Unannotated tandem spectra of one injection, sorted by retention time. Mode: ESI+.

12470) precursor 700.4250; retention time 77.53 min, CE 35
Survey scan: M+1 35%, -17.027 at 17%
strong (>30%): 683.1546 684.2183
medium (5-30%): 580.3031 596.4733
weak (<5%): 219.1430 259.0088 265.0064 270.3019 308.8257 313.2388 324.2822 356.8918 367.1993 441.3950 445.8347 489.2338 503.2491 579.0654

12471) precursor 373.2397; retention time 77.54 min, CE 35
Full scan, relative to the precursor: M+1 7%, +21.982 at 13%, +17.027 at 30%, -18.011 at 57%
strong (>30%): 355.4007
medium (5-30%): 169.1662 242.9647 279.2902 337.2166 354.3546
weak (<5%): 116.9986 122.9305 131.0085 144.9052 156.7999 173.1564 200.7933 211.1739 257.2326 335.9442 338.2850 364.4002

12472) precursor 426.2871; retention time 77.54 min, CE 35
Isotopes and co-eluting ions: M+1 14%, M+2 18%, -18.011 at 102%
strong (>30%): 407.7144 408.3544
medium (5-30%): 209.0275 227.9934 233.1128 245.2483 246.9357 259.2398 276.0578 281.2347 304.9325 315.9975 338.1312 342.0703 350.7195 379.9928 381.4008 390.7919

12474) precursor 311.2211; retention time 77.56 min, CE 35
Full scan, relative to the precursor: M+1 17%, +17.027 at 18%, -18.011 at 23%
strong (>30%): 293.2359
medium (5-30%): 253.1165 275.1846
weak (<5%): 163.1635 196.9763 211.0576 213.0749 225.2331 239.0827 247.0154

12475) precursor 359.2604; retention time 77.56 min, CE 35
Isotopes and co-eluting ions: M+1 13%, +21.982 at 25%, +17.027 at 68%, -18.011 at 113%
strong (>30%): 341.2425
medium (5-30%): 247.1339 251.2810 265.1971 323.3850
weak (<5%): 331.3731

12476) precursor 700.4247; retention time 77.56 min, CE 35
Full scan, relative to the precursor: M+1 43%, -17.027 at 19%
strong (>30%): 683.3672 684.4412
medium (5-30%): 441.2635 445.8254 689.8528
weak (<5%): 235.0803 265.1585 299.2169 312.9664 314.0253 543.1035 579.6016 580.3766 666.1100 669.9367

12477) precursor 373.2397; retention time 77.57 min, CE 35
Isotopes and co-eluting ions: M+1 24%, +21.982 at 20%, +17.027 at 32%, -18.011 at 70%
strong (>30%): 265.2871 337.0927 355.3612
medium (5-30%): 129.0582 139.0178 148.8143 160.8554 208.0803 210.9246 242.7625 248.0740 253.2903 256.9976 270.9857 273.1500 281.2509 301.3110 356.3159

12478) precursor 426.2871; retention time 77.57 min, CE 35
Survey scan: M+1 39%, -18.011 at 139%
strong (>30%): 407.4575 408.2240
medium (5-30%): 171.1662 186.9819 209.1270 247.0544 258.3046 268.7234 281.1863 282.8495 337.3476 380.2502 382.0309 383.1289 385.0327 390.1674 394.3740 409.3921

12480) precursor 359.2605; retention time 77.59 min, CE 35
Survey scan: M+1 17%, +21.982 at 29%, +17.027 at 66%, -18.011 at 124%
strong (>30%): 341.2332
medium (5-30%): 251.2722 265.2202
weak (<5%): 173.1127 247.2843 263.2154 315.3120

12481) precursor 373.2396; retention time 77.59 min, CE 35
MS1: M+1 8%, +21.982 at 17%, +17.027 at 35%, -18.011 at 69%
strong (>30%): 279.0841 355.1914
medium (5-30%): 172.9597 239.0219 257.2394 261.2609 265.1910 269.3210 270.2965 281.1306 285.2056 313.3290 319.2448 345.0230 349.1642 356.1469
weak (<5%): 154.9050 311.2437

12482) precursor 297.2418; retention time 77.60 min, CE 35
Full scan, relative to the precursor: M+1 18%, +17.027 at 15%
strong (>30%): 279.2172
medium (5-30%): 197.0081 239.1266
weak (<5%): 138.8984 225.2202 236.1274 251.1281 261.0366

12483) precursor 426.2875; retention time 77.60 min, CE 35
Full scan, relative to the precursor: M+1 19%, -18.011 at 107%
strong (>30%): 282.7492 384.9284 408.2744
medium (5-30%): 195.2428 223.1825 277.2189 281.3521 331.2735 346.1614 367.1849 380.3723 380.9816

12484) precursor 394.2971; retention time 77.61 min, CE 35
strong (>30%): 300.3147 341.3195 349.3401 359.0578 377.4540
medium (5-30%): 254.0910 256.8468 280.2698 281.1034 304.0209 306.7336 340.6999 350.3127 375.7665 390.2297

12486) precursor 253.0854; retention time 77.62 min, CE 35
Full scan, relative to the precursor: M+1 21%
strong (>30%): 150.9869 217.1949 234.9692
medium (5-30%): 122.1482 123.1132 129.0488 132.9150 160.9935 170.9610 175.0636 184.0813 189.0588 193.2439 197.0553 211.1575 221.0803 238.0594 239.1297

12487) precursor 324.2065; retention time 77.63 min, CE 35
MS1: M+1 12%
strong (>30%): 268.2043
weak (<5%): 212.1027

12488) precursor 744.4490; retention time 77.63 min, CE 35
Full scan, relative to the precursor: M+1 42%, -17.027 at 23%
strong (>30%): 727.0941
medium (5-30%): 279.0695 295.2449 308.8059 639.5181 727.8564
weak (<5%): 619.6395 623.3569

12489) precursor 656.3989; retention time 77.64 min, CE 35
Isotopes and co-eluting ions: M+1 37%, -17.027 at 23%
strong (>30%): 639.3986
medium (5-30%): 595.5045
weak (<5%): 269.1615 357.4052 445.1253 533.0662 535.2234 559.6422 638.1244

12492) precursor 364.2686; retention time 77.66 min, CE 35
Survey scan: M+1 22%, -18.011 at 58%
strong (>30%): 328.8258 346.0712
medium (5-30%): 110.9286 120.9452 133.0715 153.0432 167.1500 175.0271 197.2254 219.0570 235.2261 237.1012 263.2502 284.0506 304.8994 323.3546 327.7551 355.3093

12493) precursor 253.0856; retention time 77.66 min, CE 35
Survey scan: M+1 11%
strong (>30%): 151.0604 225.2297 235.2140
medium (5-30%): 128.9496 137.0684 141.1263 152.1885 153.0224 161.0405 167.1467 193.0728 196.9489 207.8838 211.2508 212.1940 231.8404 238.1196
weak (<5%): 133.1290

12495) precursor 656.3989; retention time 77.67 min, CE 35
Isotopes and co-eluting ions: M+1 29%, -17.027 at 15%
strong (>30%): 639.2753
medium (5-30%): 269.1739 551.3483
weak (<5%): 251.0965 309.2053 353.2208 401.1643 463.2592 533.3273 595.3879 627.6946 631.2956 639.9756

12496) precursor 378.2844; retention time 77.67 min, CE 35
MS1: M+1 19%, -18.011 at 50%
strong (>30%): 360.2745 361.1965
medium (5-30%): 123.0829 141.0092 144.9882 150.9596 163.0271 175.1086 209.1835 264.1387 288.9177 295.2970 304.0521 306.2200 329.8540 331.7127 342.8051 368.8650

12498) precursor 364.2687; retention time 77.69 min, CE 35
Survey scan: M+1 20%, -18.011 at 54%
strong (>30%): 109.1340 137.0714 149.1784 209.1020 328.2504 346.1206
medium (5-30%): 124.9301 130.0552 133.0779 137.8701 169.1286 194.9482 215.2154 247.8515 269.0163 281.1492 295.0679 315.0624

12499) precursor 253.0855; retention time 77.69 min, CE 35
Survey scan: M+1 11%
strong (>30%): 151.0616 235.1824
medium (5-30%): 122.9651 124.9405 129.0246 160.8712 178.9425 182.0692 185.1173 193.1958 197.1351 209.0114 217.1962 233.2296 239.2128
weak (<5%): 108.8887 152.1647 169.1422

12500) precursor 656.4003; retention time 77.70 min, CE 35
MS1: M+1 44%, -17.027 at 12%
strong (>30%): 639.3493
weak (<5%): 269.1139 313.1933 400.8899 532.9894 551.3055 595.4009

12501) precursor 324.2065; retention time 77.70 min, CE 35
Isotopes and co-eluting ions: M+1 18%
strong (>30%): 268.2121
weak (<5%): 212.0094

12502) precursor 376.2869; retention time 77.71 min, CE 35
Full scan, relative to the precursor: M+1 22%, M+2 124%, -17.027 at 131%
strong (>30%): 341.2946 357.8322 358.6528
medium (5-30%): 110.9519 170.9951 213.2388 240.9706 255.1667 301.9000 313.0620 315.3662 327.0455 331.0538 336.0471 345.1745 346.3685 359.4448 372.8004

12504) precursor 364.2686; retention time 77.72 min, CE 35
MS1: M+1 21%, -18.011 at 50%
strong (>30%): 346.0896
medium (5-30%): 113.0311 119.0100 147.1077 152.8984 162.8050 167.1915 169.1356 178.9360 192.1594 195.1674 211.2343 268.9014 277.2491 324.2936 327.7957 329.1862 346.7542

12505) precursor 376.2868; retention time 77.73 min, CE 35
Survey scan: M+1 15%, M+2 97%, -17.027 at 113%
strong (>30%): 341.3135 358.4436 359.2637
medium (5-30%): 151.0739 172.8703 197.1654 231.1262 245.2133 270.0505 276.0293 286.0095 290.8885 308.3659 323.3907 353.7418 361.2795 367.9059
weak (<5%): 229.1127

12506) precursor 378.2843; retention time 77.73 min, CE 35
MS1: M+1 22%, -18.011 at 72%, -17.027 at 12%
strong (>30%): 360.3913
medium (5-30%): 112.9231 143.0130 144.9041 147.1389 203.2345 220.2279 237.0826 248.1264 250.3115 268.1375 289.3464 300.8569 320.2531 326.1881 343.0601 361.1255 369.4241

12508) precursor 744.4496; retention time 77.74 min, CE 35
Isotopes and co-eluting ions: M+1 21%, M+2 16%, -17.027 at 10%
strong (>30%): 727.3371
medium (5-30%): 269.0970 309.1968 313.1246 352.7109 447.1226 463.2688 491.3805 570.1133 595.2597 691.1251 726.4201
weak (<5%): 302.2192 367.4213 445.0175 510.9343 608.1478 646.5923

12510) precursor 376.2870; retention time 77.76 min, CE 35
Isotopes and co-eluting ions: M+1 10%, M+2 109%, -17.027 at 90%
strong (>30%): 341.3489 358.3233 359.1132
medium (5-30%): 131.0285 145.1180 175.0913 181.1700 194.1555 196.8912 221.1595 249.0132 264.2749 269.1211 282.7280 305.2974 314.1093 327.3531 340.2391

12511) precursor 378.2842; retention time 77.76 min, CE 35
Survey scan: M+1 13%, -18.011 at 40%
strong (>30%): 360.1436 360.9996
medium (5-30%): 145.0037 149.0876 167.1732 168.9420 207.2075 216.8101 258.9584 263.0170 277.2658 288.9858 291.0821 307.3812 328.8712 336.8621 342.8559 368.9444

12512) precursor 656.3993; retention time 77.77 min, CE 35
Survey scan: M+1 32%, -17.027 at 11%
strong (>30%): 640.2949
medium (5-30%): 500.2423 621.4035 622.3177
weak (<5%): 296.2909 314.3342 358.1015 419.7243 432.3188 441.0102 464.3415 490.1022 490.7174 551.7094 568.5706 601.3917 611.2372 613.3768

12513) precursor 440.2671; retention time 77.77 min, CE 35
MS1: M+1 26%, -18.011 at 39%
strong (>30%): 422.1132
medium (5-30%): 134.0680 142.9449 153.1088 227.0579 231.2373 254.0013 261.1286 277.3485 291.2375 346.2436 349.7411 367.9868 392.4088 394.3496 409.2212
weak (<5%): 385.2440 391.1242

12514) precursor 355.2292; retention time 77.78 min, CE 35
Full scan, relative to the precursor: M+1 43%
strong (>30%): 337.2077
medium (5-30%): 313.9050
weak (<5%): 189.2259 225.0440 261.1796 332.0925

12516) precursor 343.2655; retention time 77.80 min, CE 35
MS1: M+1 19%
strong (>30%): 325.2358
weak (<5%): 307.3152

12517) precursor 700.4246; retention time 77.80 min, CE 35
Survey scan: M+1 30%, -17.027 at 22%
strong (>30%): 683.2440
medium (5-30%): 579.2491 677.0598 682.3061
weak (<5%): 255.2769 265.2112 269.1769 313.2327 358.9180 372.1735 374.0642 401.0905 595.5422 639.0505 684.1550 687.7826

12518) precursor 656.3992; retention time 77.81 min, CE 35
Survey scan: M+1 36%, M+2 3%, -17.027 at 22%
strong (>30%): 640.3030
medium (5-30%): 639.2740
weak (<5%): 218.2588 265.1880 279.9940 309.0772 314.0837 446.0327 459.4726 507.7176 508.4724 509.5817 616.6693 621.3054

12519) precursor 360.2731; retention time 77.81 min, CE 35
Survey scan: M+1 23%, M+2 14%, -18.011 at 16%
strong (>30%): 342.1415 343.1281
medium (5-30%): 164.9290 190.9487 193.0224 200.9461 211.0376 235.1834 252.3013 254.8947 263.1971 275.0897 289.2088 293.2122 295.0831 311.2165 325.2439 329.0688

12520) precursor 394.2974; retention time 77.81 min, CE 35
strong (>30%): 376.8021 378.4344
medium (5-30%): 151.0458 182.8724 188.9532 191.1633 217.2599 234.1061 256.9252 272.2283 275.0825 286.0389 287.1587 316.0959 336.1875 345.1143 352.9673 380.1699

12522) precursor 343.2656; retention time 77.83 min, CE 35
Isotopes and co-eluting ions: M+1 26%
strong (>30%): 325.2866
weak (<5%): 307.2227

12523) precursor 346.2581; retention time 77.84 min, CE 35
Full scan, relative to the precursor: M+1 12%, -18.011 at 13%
strong (>30%): 257.1971 293.3148 295.1776 310.3311 328.3065 329.2191
medium (5-30%): 140.9907 150.9768 154.9135 180.9707 191.1408 210.8840 241.1322 251.2735 263.2021 269.2180 297.3365 315.1532

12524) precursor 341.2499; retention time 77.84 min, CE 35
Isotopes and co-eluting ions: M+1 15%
strong (>30%): 323.3617
medium (5-30%): 322.7473
weak (<5%): 146.9802 149.1372 160.9291 175.1100 205.2478 247.1859 341.2507

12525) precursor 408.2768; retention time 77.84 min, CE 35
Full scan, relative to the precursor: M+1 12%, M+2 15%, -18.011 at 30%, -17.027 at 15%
strong (>30%): 224.1585 319.1959 341.3120 355.6919 358.8972 372.6894 391.3892
medium (5-30%): 135.0496 155.1745 168.9948 241.0845 253.2436 282.3407 286.9731 293.1302 312.9925 337.6516 364.2729

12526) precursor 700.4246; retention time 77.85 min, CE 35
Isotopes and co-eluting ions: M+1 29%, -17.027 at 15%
strong (>30%): 683.2000
weak (<5%): 269.0562 313.0896 340.2323 387.1030 489.3710 577.2818 597.7368 626.0568 665.1551 684.0328

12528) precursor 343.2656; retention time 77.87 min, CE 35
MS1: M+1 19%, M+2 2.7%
strong (>30%): 325.2693
weak (<5%): 307.2745

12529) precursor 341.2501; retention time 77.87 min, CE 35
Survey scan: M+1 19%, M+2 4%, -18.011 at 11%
strong (>30%): 323.2503
weak (<5%): 163.0047 189.1421 216.8778 298.7313 307.8319

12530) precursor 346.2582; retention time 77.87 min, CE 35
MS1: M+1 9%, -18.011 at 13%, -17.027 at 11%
strong (>30%): 236.8831 253.1545 275.2565 293.0981 295.0609 310.2141 310.8822 315.1236 328.2101 329.1050
medium (5-30%): 169.1192 171.1199 183.0028 210.9617 239.1858 256.9183 261.2393 284.7107

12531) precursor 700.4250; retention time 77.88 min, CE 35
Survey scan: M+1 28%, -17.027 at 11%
strong (>30%): 683.4039
medium (5-30%): 221.0610 323.1964 327.0820 397.4703 485.5104 489.3676 578.7493 579.6738 619.3882
weak (<5%): 255.2525 267.2295 271.1348 534.7022 580.4978 618.1905 624.4342 682.3580

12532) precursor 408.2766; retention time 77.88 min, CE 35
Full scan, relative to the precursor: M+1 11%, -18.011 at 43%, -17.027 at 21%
strong (>30%): 269.0772 341.3648 391.4093
medium (5-30%): 160.9797 213.2446 227.0015 243.1397 267.2127 268.2215 320.3477 323.3275 348.1667 352.4065 355.3785 362.0322 367.0541 373.2791 377.0389

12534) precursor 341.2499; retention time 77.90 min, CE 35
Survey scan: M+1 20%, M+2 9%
strong (>30%): 323.3607
weak (<5%): 135.0817 299.1101 305.3704

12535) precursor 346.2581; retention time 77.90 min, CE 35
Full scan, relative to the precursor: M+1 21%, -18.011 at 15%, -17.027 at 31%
strong (>30%): 275.2661 293.2058 328.0924 329.1179
medium (5-30%): 153.0401 169.1226 179.2077 199.1357 211.0598 217.2488 235.2026 251.2827 269.2518 295.1989 296.3592 297.2773 314.0324 318.2915

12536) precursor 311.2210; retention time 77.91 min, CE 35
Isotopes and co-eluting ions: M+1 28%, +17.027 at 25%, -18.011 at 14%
strong (>30%): 293.2767
medium (5-30%): 253.1340 275.2383
weak (<5%): 165.0487 169.1578 181.1906 195.0818 211.0786 227.1653 237.1578 239.1579 269.0930

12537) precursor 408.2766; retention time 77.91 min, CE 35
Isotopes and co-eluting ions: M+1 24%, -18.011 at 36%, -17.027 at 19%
strong (>30%): 197.0546 265.3135 341.2768 372.1322 389.1837 390.7225 391.3257
medium (5-30%): 223.0345

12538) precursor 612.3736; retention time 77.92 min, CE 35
strong (>30%): 595.2250
weak (<5%): 309.3696 345.3317 432.0703 442.2289 444.6733 453.3230 463.0648 474.1240 593.5865

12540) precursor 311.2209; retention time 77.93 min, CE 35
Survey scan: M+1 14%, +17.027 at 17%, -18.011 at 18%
strong (>30%): 293.2254
medium (5-30%): 253.1513 275.3339
weak (<5%): 169.1341 183.1021 185.2238 194.9543 197.0100 211.1182 215.0251 225.0712 227.1611 235.0927 239.1681 247.2472 251.1162 283.0626

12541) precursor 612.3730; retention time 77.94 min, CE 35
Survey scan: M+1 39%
strong (>30%): 595.2017
medium (5-30%): 403.2084 491.2485
weak (<5%): 177.1786 353.1257 488.8373 507.1868 577.2172 593.4831

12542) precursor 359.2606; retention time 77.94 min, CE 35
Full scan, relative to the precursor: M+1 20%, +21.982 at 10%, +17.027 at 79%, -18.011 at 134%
strong (>30%): 341.3361
medium (5-30%): 251.1790 264.9633
weak (<5%): 253.1482 264.1204 295.1596 323.3395 350.2907

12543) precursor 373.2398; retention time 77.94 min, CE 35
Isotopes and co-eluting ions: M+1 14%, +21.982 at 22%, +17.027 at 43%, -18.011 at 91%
strong (>30%): 355.2724
medium (5-30%): 147.1572 154.8209 197.1714 230.9728 265.1446 279.1632 314.8844 327.7710 337.1510 362.4158
weak (<5%): 225.0407 239.0159 241.1168 243.0553 273.0671 281.2722 327.1485

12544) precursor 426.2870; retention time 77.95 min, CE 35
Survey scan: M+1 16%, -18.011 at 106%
strong (>30%): 139.0086 201.1094 304.3265 339.0930 407.7234 408.3334 409.1462
medium (5-30%): 206.1389 269.2127 273.2131 303.2522 340.6680 373.8927 374.8340 377.1471 383.0073 385.4252 397.2863

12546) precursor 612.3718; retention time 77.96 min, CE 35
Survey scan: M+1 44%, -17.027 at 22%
strong (>30%): 595.3067
medium (5-30%): 269.2284 309.2569 313.0443 447.2679 572.2952 594.5856
weak (<5%): 295.1306 343.3594 353.3087 401.1519 491.3843 532.3317

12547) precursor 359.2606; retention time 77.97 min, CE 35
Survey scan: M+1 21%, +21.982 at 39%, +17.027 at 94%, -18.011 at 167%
strong (>30%): 341.2930
medium (5-30%): 251.2524 265.2579 323.3349
weak (<5%): 122.8993 247.0599 313.1615

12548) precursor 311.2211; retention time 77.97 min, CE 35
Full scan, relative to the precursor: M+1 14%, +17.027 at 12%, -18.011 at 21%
strong (>30%): 293.1866
medium (5-30%): 253.1372 275.3143
weak (<5%): 183.0065 211.1210 227.1222 241.2184 251.2589 265.1795 283.3373

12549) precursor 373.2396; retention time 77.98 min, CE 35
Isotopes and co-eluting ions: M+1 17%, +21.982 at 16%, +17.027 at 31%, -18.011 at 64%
strong (>30%): 279.3125 354.7958 355.4044
medium (5-30%): 121.0697 183.0810 211.2329 239.2213 243.1709 261.0008 265.3224 281.3323 285.1197 310.3480 315.2137 327.1622 331.7796 336.9272 356.2477

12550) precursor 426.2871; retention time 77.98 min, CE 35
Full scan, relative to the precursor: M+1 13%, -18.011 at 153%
strong (>30%): 407.9492
medium (5-30%): 149.0126 191.0828 230.1626 262.0461 344.9282 355.3098 395.1682 398.2143 403.3309 408.7240 411.2305 417.2878
weak (<5%): 175.8575 182.9751 228.9792 302.9719 384.9784

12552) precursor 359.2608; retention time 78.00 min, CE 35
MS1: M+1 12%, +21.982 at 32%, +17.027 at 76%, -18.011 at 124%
strong (>30%): 341.2324
medium (5-30%): 247.1941 251.2787 265.2741 323.3660
weak (<5%): 117.1600 313.7571 339.3490

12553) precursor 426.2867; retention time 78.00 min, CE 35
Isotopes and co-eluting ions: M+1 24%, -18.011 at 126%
strong (>30%): 407.9883
medium (5-30%): 181.2254 200.2315 240.2507 258.2176 266.1264 339.3928 365.2849 367.1175 372.9298 376.9972 380.4334 383.3708 390.0975 390.8826 408.7144 409.4706 416.4255

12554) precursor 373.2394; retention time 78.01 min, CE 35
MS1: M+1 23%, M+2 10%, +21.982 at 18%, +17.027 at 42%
strong (>30%): 355.2964
medium (5-30%): 111.0388 124.1646 135.1444 158.9759 229.0858 245.1307 251.2449 255.3137 337.1186 342.1858
weak (<5%): 133.1665 188.8062 201.1609 219.1734 338.4201

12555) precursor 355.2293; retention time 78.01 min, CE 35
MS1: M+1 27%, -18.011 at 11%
strong (>30%): 339.2356
medium (5-30%): 107.1103
weak (<5%): 133.1231 143.1017 226.8629 263.1664 311.3523 316.0177 329.4080

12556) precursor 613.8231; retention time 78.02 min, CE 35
strong (>30%): 596.2900
medium (5-30%): 523.7607 535.2736 552.1891 583.5737
weak (<5%): 271.3228 309.1971 367.0746 432.1215 597.1520

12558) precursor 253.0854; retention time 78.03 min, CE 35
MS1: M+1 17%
strong (>30%): 151.1187 235.1669
medium (5-30%): 103.8541 108.8856 128.8596 152.0972 160.9460 195.2287 225.2343 239.1180
weak (<5%): 94.9663 110.9473 169.1397 182.1186 193.0980 208.8425 237.9689

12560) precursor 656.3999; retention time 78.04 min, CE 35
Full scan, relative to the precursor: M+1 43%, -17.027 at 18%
strong (>30%): 639.1368
medium (5-30%): 309.0475 353.0150 356.9191 475.9006 551.3521
weak (<5%): 406.4780 533.2410 535.1769 595.4953 596.6347 625.5505 626.4566 633.5825

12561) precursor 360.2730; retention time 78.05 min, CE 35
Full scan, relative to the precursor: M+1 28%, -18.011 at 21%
strong (>30%): 342.3149 343.0957
medium (5-30%): 167.1318 168.8908 179.1489 191.1271 211.1320 225.7482 233.9769 235.2108 248.0681 256.8794 265.1008 286.1859 290.2228 296.1492 311.2150 325.1986

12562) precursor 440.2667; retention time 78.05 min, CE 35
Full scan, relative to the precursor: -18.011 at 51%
strong (>30%): 386.8894 396.8780 422.0681
medium (5-30%): 171.0386 200.7873 207.1271 235.1361 273.2436 274.9544 277.1653 295.0446 348.3817 353.3875 368.1319 385.2762 391.2751 394.4213 405.3322

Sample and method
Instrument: LTQ-FT (Thermo Fisher Scientific)
Sample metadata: blank injection
Data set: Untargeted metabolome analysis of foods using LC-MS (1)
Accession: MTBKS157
